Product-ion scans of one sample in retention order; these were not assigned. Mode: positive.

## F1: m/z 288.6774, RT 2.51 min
83.051 → 34
86.088 → 227
93.037 → 27
95.052 → 29
110.064 → 999
111.067 → 48
116.064 → 634
117.067 → 49
138.060 → 26
161.103 → 25
178.130 → 226
179.133 → 23
183.145 → 22
206.126 → 25
223.152 → 338
224.153 → 36
251.148 → 370
252.151 → 54

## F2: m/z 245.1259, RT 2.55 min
98.053 → 48
103.048 → 13
120.074 → 282
121.079 → 17
126.034 → 11
126.074 → 13
131.042 → 11
137.067 → 9
148.071 → 22
153.061 → 58
154.068 → 366
155.071 → 27
170.092 → 9
172.108 → 53
173.112 → 11
217.130 → 100
218.135 → 19
245.126 → 999

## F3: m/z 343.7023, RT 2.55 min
112.080 → 279
120.074 → 123
127.081 → 183
140.076 → 73
142.093 → 271
154.093 → 70
155.076 → 125
156.091 → 162
157.104 → 92
169.104 → 350
183.143 → 63
186.131 → 217
197.100 → 149
214.127 → 478
217.130 → 71
229.152 → 999
230.156 → 73
311.183 → 114

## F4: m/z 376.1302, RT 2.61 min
86.066 → 59
120.045 → 333
121.049 → 27
183.100 → 98
211.089 → 71
217.077 → 186
218.079 → 23
229.096 → 999
230.099 → 106
245.065 → 198
246.070 → 27
263.073 → 53
279.100 → 38
376.131 → 353

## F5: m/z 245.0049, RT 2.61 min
98.004 → 54
102.996 → 9
120.015 → 312
121.018 → 20
130.978 → 10
152.986 → 17
153.992 → 133
154.995 → 8
172.023 → 22
189.040 → 9
217.023 → 51
218.024 → 10
245.005 → 999

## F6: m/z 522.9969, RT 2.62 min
116.007 → 235
118.983 → 43
120.015 → 473
136.002 → 548
137.005 → 50
215.030 → 45
217.023 → 257
233.011 → 271
245.006 → 209
260.992 → 538
261.994 → 59
263.007 → 398
264.009 → 52
360.013 → 268
361.017 → 55
407.990 → 441
408.992 → 94
522.997 → 999

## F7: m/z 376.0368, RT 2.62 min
86.045 → 125
102.996 → 46
116.005 → 48
120.015 → 525
121.019 → 40
136.002 → 56
165.999 → 35
169.046 → 71
183.054 → 42
217.022 → 211
229.038 → 999
230.043 → 72
233.009 → 34
245.005 → 230
260.989 → 33
263.007 → 64
326.008 → 36
376.039 → 371

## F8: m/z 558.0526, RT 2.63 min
98.004 → 21
171.061 → 39
199.042 → 34
263.007 → 301
264.010 → 43
360.013 → 999
361.016 → 214

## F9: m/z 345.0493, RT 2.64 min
86.045 → 270
110.009 → 999
111.010 → 47
116.006 → 292
137.993 → 45
165.974 → 61
178.042 → 331
183.055 → 62
206.022 → 50
211.037 → 41
217.041 → 75
223.042 → 496
224.044 → 61
229.038 → 648
230.040 → 54
234.006 → 39
251.023 → 745
252.027 → 101

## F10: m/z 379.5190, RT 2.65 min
83.993 → 330
101.997 → 593
118.021 → 895
120.015 → 790
141.026 → 191
143.042 → 741
169.008 → 237
171.022 → 605
183.018 → 221
199.006 → 367
217.022 → 999
218.023 → 159
226.988 → 694
229.002 → 419
245.004 → 827
268.031 → 590
326.007 → 252
344.010 → 927

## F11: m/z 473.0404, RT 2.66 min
120.014 → 106
183.054 → 22
217.023 → 178
218.024 → 25
229.038 → 999
230.040 → 113
245.004 → 134
376.035 → 110
377.036 → 26
473.041 → 299

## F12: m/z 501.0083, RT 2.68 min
86.044 → 49
120.014 → 102
132.988 → 59
136.002 → 135
154.999 → 130
183.055 → 62
212.978 → 142
215.029 → 36
217.023 → 75
229.036 → 49
229.996 → 999
230.998 → 120
233.009 → 61
245.002 → 57
252.006 → 43
260.991 → 56
337.054 → 91
365.035 → 89

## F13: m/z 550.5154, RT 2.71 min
86.044 → 45
116.005 → 48
120.014 → 46
127.017 → 65
132.988 → 48
136.001 → 344
154.999 → 176
183.053 → 145
212.976 → 95
217.021 → 153
229.995 → 999
230.997 → 116
235.023 → 166
245.002 → 72
252.005 → 45
263.005 → 86
337.053 → 145
365.033 → 192

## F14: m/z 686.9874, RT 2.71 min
120.013 → 112
166.993 → 139
183.053 → 65
184.995 → 77
188.989 → 82
211.993 → 152
216.969 → 225
217.978 → 172
229.036 → 999
230.039 → 161
287.972 → 126
331.007 → 126
440.028 → 335
441.029 → 88
533.951 → 92
534.991 → 76
684.028 → 244
685.024 → 458

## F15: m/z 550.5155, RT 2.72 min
86.045 → 60
116.006 → 56
120.013 → 50
127.017 → 52
136.001 → 239
154.998 → 153
183.053 → 117
211.033 → 62
212.976 → 73
217.021 → 126
229.995 → 999
230.997 → 137
235.023 → 138
245.002 → 90
263.006 → 70
326.042 → 76
337.054 → 111
365.033 → 192

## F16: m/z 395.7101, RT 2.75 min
86.087 → 508
116.063 → 168
119.045 → 136
120.075 → 396
127.082 → 189
136.070 → 835
155.079 → 200
197.125 → 158
217.129 → 499
229.152 → 999
230.153 → 121
233.128 → 154
239.126 → 116
245.126 → 412
246.128 → 123
261.123 → 325
302.149 → 125
318.144 → 141

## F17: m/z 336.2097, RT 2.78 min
86.088 → 549
98.052 → 53
120.074 → 999
121.078 → 61
126.047 → 74
132.096 → 332
167.114 → 80
171.145 → 290
183.128 → 263
195.110 → 146
197.125 → 58
199.140 → 161
217.130 → 74
245.128 → 54
279.168 → 58
294.181 → 65
296.195 → 140
314.186 → 54

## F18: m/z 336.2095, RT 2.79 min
86.088 → 431
98.052 → 115
120.074 → 999
121.078 → 72
126.049 → 89
132.096 → 301
167.113 → 95
169.128 → 53
171.146 → 311
183.128 → 205
195.109 → 140
197.126 → 48
199.140 → 192
217.132 → 84
245.127 → 52
294.181 → 47
296.195 → 147
314.184 → 70

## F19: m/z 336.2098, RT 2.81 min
86.088 → 558
98.051 → 99
120.074 → 999
121.079 → 86
126.048 → 105
132.096 → 391
167.113 → 79
169.127 → 39
171.145 → 263
182.114 → 52
183.128 → 311
195.109 → 131
199.141 → 195
217.131 → 91
279.167 → 52
294.177 → 57
296.196 → 181
314.192 → 67

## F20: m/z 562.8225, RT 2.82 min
86.088 → 207
118.080 → 414
120.074 → 584
162.087 → 278
171.144 → 725
195.108 → 319
199.103 → 445
199.141 → 440
217.131 → 661
227.100 → 514
229.151 → 296
230.111 → 813
245.124 → 391
261.157 → 215
340.692 → 236
342.181 → 305
344.180 → 999
455.265 → 241

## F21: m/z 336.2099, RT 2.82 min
86.088 → 508
98.051 → 188
120.074 → 999
121.076 → 102
126.049 → 104
132.097 → 382
167.112 → 74
169.126 → 57
171.145 → 392
182.114 → 63
183.128 → 220
195.111 → 135
199.143 → 167
217.131 → 77
279.170 → 65
294.181 → 117
296.195 → 176
314.188 → 83

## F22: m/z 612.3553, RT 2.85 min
120.075 → 411
169.130 → 180
171.145 → 559
174.062 → 627
195.109 → 237
197.125 → 226
199.104 → 234
199.141 → 878
217.131 → 346
227.101 → 373
245.113 → 768
259.154 → 208
287.150 → 341
298.212 → 316
342.181 → 351
344.181 → 999
455.263 → 204
583.326 → 410

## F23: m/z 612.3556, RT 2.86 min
120.074 → 523
169.127 → 227
171.145 → 528
174.061 → 905
195.111 → 192
197.127 → 196
199.106 → 246
199.141 → 950
217.131 → 415
227.100 → 379
229.152 → 193
245.118 → 390
259.153 → 239
287.148 → 370
298.213 → 214
342.179 → 327
344.182 → 999
583.324 → 441

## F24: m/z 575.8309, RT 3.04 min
86.088 → 247
98.088 → 409
120.074 → 458
183.107 → 149
197.162 → 477
199.107 → 351
217.132 → 367
225.156 → 370
227.100 → 433
228.103 → 142
229.113 → 238
229.150 → 280
245.123 → 316
326.171 → 156
342.178 → 419
344.181 → 999
345.185 → 220
455.264 → 294

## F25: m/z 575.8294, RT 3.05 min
86.088 → 332
98.089 → 278
101.063 → 224
118.079 → 195
120.074 → 583
167.113 → 214
197.161 → 653
199.103 → 252
217.131 → 436
225.156 → 436
227.101 → 279
229.154 → 214
245.119 → 274
342.182 → 273
344.181 → 999
345.183 → 268
455.267 → 238
473.278 → 219

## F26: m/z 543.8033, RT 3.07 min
86.088 → 109
116.064 → 999
117.064 → 45
120.049 → 198
120.073 → 84
121.032 → 38
132.094 → 44
148.043 → 45
183.146 → 47
218.088 → 39
229.152 → 594
230.157 → 79
233.138 → 227
245.120 → 47
261.134 → 97
367.214 → 47
473.279 → 78
533.253 → 53

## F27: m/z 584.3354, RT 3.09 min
86.088 → 128
98.089 → 122
116.063 → 182
146.031 → 235
164.041 → 175
183.144 → 164
211.143 → 449
225.159 → 95
229.152 → 128
230.110 → 106
231.119 → 603
245.116 → 170
259.117 → 184
263.136 → 172
326.205 → 390
356.169 → 246
360.190 → 999
361.193 → 102

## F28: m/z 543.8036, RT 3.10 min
86.087 → 287
116.064 → 792
120.049 → 383
152.064 → 270
154.119 → 300
180.096 → 671
195.145 → 296
211.141 → 185
215.136 → 173
223.141 → 933
227.114 → 204
229.150 → 628
233.139 → 424
251.136 → 999
252.144 → 207
279.131 → 748
376.188 → 170
473.276 → 244

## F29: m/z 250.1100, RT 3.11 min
91.043 → 81
109.056 → 60
132.042 → 73
134.039 → 184
136.063 → 50
149.062 → 45
165.011 → 45
167.025 → 50
167.063 → 66
170.040 → 79
182.045 → 899
191.056 → 55
191.098 → 76
194.044 → 228
203.156 → 73
208.093 → 123
250.110 → 999

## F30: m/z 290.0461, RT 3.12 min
129.028 → 22
133.022 → 37
147.021 → 27
154.062 → 34
159.038 → 26
160.034 → 73
171.024 → 21
199.017 → 36
210.053 → 113
211.062 → 38
216.008 → 314
217.017 → 23
218.003 → 39
227.015 → 40
244.040 → 579
245.043 → 81
246.038 → 28
290.047 → 999

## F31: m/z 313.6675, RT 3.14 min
86.087 → 148
116.063 → 876
117.069 → 62
120.075 → 120
132.048 → 41
160.046 → 153
166.082 → 51
178.057 → 727
179.059 → 69
183.144 → 43
186.096 → 52
188.043 → 114
206.054 → 519
207.057 → 41
273.133 → 999
274.135 → 161
301.128 → 719
302.131 → 95

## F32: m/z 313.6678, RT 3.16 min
86.087 → 143
116.064 → 799
132.049 → 44
160.046 → 147
178.056 → 715
179.062 → 89
183.144 → 128
186.096 → 44
188.040 → 107
206.052 → 546
217.068 → 44
231.082 → 51
255.124 → 52
273.134 → 999
274.139 → 135
277.213 → 47
301.128 → 628
302.126 → 84

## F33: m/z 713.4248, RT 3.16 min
120.075 → 72
195.110 → 45
213.155 → 111
217.131 → 196
229.151 → 89
241.153 → 72
245.123 → 174
263.136 → 61
279.167 → 74
280.171 → 54
326.203 → 65
353.229 → 47
360.189 → 46
365.219 → 81
376.218 → 158
473.277 → 999
474.278 → 270
713.422 → 116

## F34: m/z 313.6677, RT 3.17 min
86.088 → 289
116.063 → 865
117.065 → 130
132.049 → 89
154.157 → 104
173.113 → 133
178.056 → 820
186.100 → 124
188.043 → 102
200.162 → 284
205.070 → 96
206.052 → 434
273.133 → 999
274.138 → 87
277.214 → 86
277.228 → 80
301.129 → 584
302.129 → 93

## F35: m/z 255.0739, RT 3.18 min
91.044 → 115
133.057 → 79
139.069 → 82
154.062 → 143
155.029 → 136
156.077 → 68
181.048 → 93
181.072 → 577
181.141 → 68
182.060 → 143
194.071 → 115
209.069 → 337
216.094 → 111
227.074 → 999
229.088 → 79
237.065 → 150
237.148 → 93
255.076 → 978

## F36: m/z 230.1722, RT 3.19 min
81.058 → 34
86.087 → 534
95.076 → 42
99.073 → 275
100.077 → 34
125.068 → 165
132.095 → 999
133.101 → 25
135.114 → 33
137.130 → 50
139.106 → 25
153.097 → 40
181.092 → 64
184.166 → 97
212.135 → 26
212.161 → 64
215.059 → 34
224.081 → 29

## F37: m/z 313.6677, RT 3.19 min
109.091 → 154
116.062 → 631
160.021 → 142
161.131 → 133
178.056 → 999
189.065 → 158
200.164 → 461
206.051 → 174
211.137 → 251
214.176 → 166
217.080 → 230
247.097 → 142
252.158 → 154
255.151 → 170
267.169 → 138
273.133 → 550
295.230 → 150
301.126 → 247

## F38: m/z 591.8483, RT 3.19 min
86.091 → 342
116.065 → 385
120.074 → 183
132.098 → 405
155.077 → 349
183.145 → 222
215.136 → 186
229.153 → 797
237.126 → 176
245.113 → 236
326.208 → 219
327.195 → 179
355.706 → 216
356.224 → 196
376.227 → 262
404.242 → 349
473.275 → 999
474.287 → 222

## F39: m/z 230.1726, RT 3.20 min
81.033 → 22
86.088 → 629
87.093 → 29
97.059 → 35
99.073 → 234
107.079 → 24
115.071 → 24
122.054 → 21
132.096 → 999
137.128 → 45
156.103 → 23
166.047 → 26
183.027 → 27
184.173 → 69
195.173 → 33
214.108 → 26
224.069 → 26
230.171 → 82

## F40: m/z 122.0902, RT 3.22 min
79.046 → 118
105.063 → 999
106.065 → 108
122.089 → 108

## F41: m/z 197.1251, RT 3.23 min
85.056 → 116
98.050 → 59
137.102 → 44
138.085 → 57
153.062 → 65
154.043 → 77
154.079 → 126
154.141 → 77
168.117 → 52
168.988 → 46
169.130 → 67
197.125 → 999

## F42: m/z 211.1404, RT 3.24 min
78.034 → 40
86.088 → 116
98.052 → 108
114.085 → 201
125.978 → 37
138.124 → 120
139.985 → 39
142.008 → 77
144.070 → 37
151.082 → 39
154.067 → 104
170.002 → 48
183.149 → 69
191.917 → 39
192.071 → 54
193.126 → 71
195.053 → 62
211.139 → 999

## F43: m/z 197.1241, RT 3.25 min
93.056 → 21
98.050 → 41
100.065 → 62
113.046 → 56
122.071 → 49
124.103 → 101
126.074 → 33
135.076 → 58
135.094 → 66
153.069 → 74
161.099 → 49
169.130 → 39
178.105 → 35
197.125 → 999

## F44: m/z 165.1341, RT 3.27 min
82.057 → 577
93.075 → 91
96.073 → 381
98.100 → 88
101.141 → 83
105.063 → 400
110.093 → 97
111.111 → 455
112.121 → 102
120.073 → 116
121.078 → 77
122.091 → 138
138.062 → 108
138.122 → 999
139.121 → 163
141.068 → 80
152.996 → 99
161.082 → 83

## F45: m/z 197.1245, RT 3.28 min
95.077 → 34
109.094 → 52
111.030 → 36
116.049 → 51
120.075 → 58
126.076 → 45
127.107 → 34
133.094 → 37
141.058 → 65
141.135 → 56
146.987 → 73
154.064 → 39
154.960 → 60
166.066 → 37
169.128 → 77
181.996 → 58
186.113 → 60
197.125 → 999

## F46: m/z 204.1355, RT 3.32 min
85.021 → 77
87.034 → 60
91.049 → 66
105.062 → 511
111.112 → 154
129.059 → 74
145.114 → 80
162.124 → 51
163.031 → 91
175.976 → 34
180.047 → 97
180.114 → 100
185.035 → 106
201.044 → 108
204.135 → 999

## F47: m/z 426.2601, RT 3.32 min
81.066 → 45
84.039 → 52
86.090 → 124
120.076 → 76
121.027 → 44
184.133 → 43
190.092 → 43
195.088 → 49
196.085 → 69
215.134 → 999
238.094 → 84
257.048 → 45
309.182 → 172
328.138 → 57
357.657 → 72
361.168 → 64
366.666 → 47
424.241 → 120

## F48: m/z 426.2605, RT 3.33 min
86.087 → 268
87.068 → 136
107.956 → 111
109.085 → 114
112.074 → 128
116.066 → 253
120.072 → 161
178.055 → 132
184.136 → 157
195.089 → 121
207.104 → 139
214.113 → 150
215.137 → 999
304.138 → 118
309.178 → 171
313.130 → 114
403.201 → 128
424.231 → 243

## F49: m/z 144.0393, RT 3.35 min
83.040 → 69
93.025 → 47
97.043 → 44
102.967 → 83
113.033 → 64
116.042 → 166
122.018 → 78
129.064 → 47
144.039 → 999

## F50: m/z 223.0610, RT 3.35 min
116.063 → 146
118.992 → 133
131.023 → 120
144.041 → 246
152.019 → 127
154.055 → 200
170.917 → 127
176.981 → 193
181.974 → 166
190.997 → 206
196.972 → 193
203.104 → 286
207.032 → 233
209.007 → 446
209.035 → 220
210.109 → 166
212.986 → 160
223.062 → 999

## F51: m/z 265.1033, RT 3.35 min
83.084 → 118
134.002 → 99
144.038 → 95
146.062 → 73
147.065 → 151
166.063 → 110
169.053 → 77
173.076 → 73
173.097 → 88
181.064 → 92
192.058 → 84
219.152 → 70
225.033 → 84
227.038 → 77
237.101 → 92
247.177 → 88
255.122 → 92
265.102 → 999

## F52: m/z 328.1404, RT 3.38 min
112.070 → 183
129.096 → 132
180.069 → 301
194.076 → 159
200.081 → 203
201.091 → 135
202.097 → 247
208.098 → 247
215.106 → 217
216.109 → 176
222.109 → 129
229.103 → 163
232.105 → 213
238.106 → 508
268.115 → 318
298.131 → 478
315.926 → 132
328.141 → 999

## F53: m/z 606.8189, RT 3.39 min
86.087 → 204
136.070 → 472
137.076 → 139
155.078 → 108
199.107 → 121
213.085 → 157
217.130 → 191
227.100 → 347
229.111 → 111
230.110 → 999
337.221 → 162
342.180 → 245
344.179 → 603
345.184 → 176
365.218 → 388
456.259 → 123
472.240 → 143
583.324 → 360

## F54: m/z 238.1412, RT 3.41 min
105.062 → 110
107.064 → 64
109.058 → 52
123.074 → 55
136.107 → 336
148.078 → 73
174.119 → 61
177.126 → 165
178.118 → 999
179.119 → 107
228.087 → 89
238.137 → 767

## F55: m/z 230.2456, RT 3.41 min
99.070 → 66
105.062 → 105
119.072 → 62
122.077 → 50
128.102 → 101
132.902 → 46
153.103 → 87
162.093 → 66
166.051 → 50
170.094 → 80
181.095 → 165
187.058 → 85
188.872 → 25
194.161 → 57
212.239 → 71
228.207 → 64
230.244 → 999

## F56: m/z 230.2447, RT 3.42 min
87.035 → 81
98.049 → 98
115.046 → 101
127.102 → 73
144.066 → 73
152.953 → 73
153.100 → 92
158.006 → 90
167.815 → 59
181.095 → 185
182.102 → 98
190.969 → 92
203.021 → 90
208.024 → 73
211.163 → 87
212.238 → 90
213.236 → 59
230.247 → 999

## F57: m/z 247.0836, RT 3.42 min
106.079 → 31
113.057 → 51
130.025 → 54
130.160 → 41
144.037 → 44
154.054 → 44
161.043 → 62
165.064 → 92
182.044 → 41
191.068 → 67
195.028 → 67
205.041 → 74
216.076 → 80
218.076 → 175
219.092 → 229
229.077 → 44
229.165 → 33
247.084 → 999

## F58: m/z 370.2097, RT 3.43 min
86.088 → 116
120.080 → 92
132.049 → 180
160.042 → 156
178.057 → 999
183.143 → 389
206.054 → 267
207.047 → 87
211.137 → 159
229.153 → 642
259.176 → 82
273.084 → 95
273.130 → 447
274.118 → 92
301.130 → 613
302.134 → 193
331.105 → 114
368.113 → 79

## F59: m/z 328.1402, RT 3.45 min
172.088 → 117
187.142 → 107
192.071 → 110
200.073 → 110
201.092 → 107
206.088 → 134
208.095 → 327
209.102 → 158
215.100 → 107
224.035 → 121
227.105 → 124
238.104 → 245
239.107 → 121
287.123 → 245
289.125 → 231
298.129 → 999
310.135 → 172
328.143 → 493

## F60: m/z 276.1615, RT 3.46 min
104.046 → 271
127.106 → 325
150.054 → 999
151.058 → 127
171.057 → 59
178.120 → 79
185.061 → 72
200.089 → 77
201.015 → 50
205.919 → 63
219.051 → 50
228.157 → 203
229.139 → 88
234.975 → 61
236.074 → 106
249.894 → 59
256.243 → 151
274.273 → 873

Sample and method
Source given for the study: Homo sapiens
Instrument: maXis
Extract: SPE, 100% methanol elution
Medium: tryptic soy broth
Strain: Escherichia coli MS 119-7
Material: culture supernatant
Method: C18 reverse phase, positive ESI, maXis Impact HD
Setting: aerobic
Study: HMP cultures full set
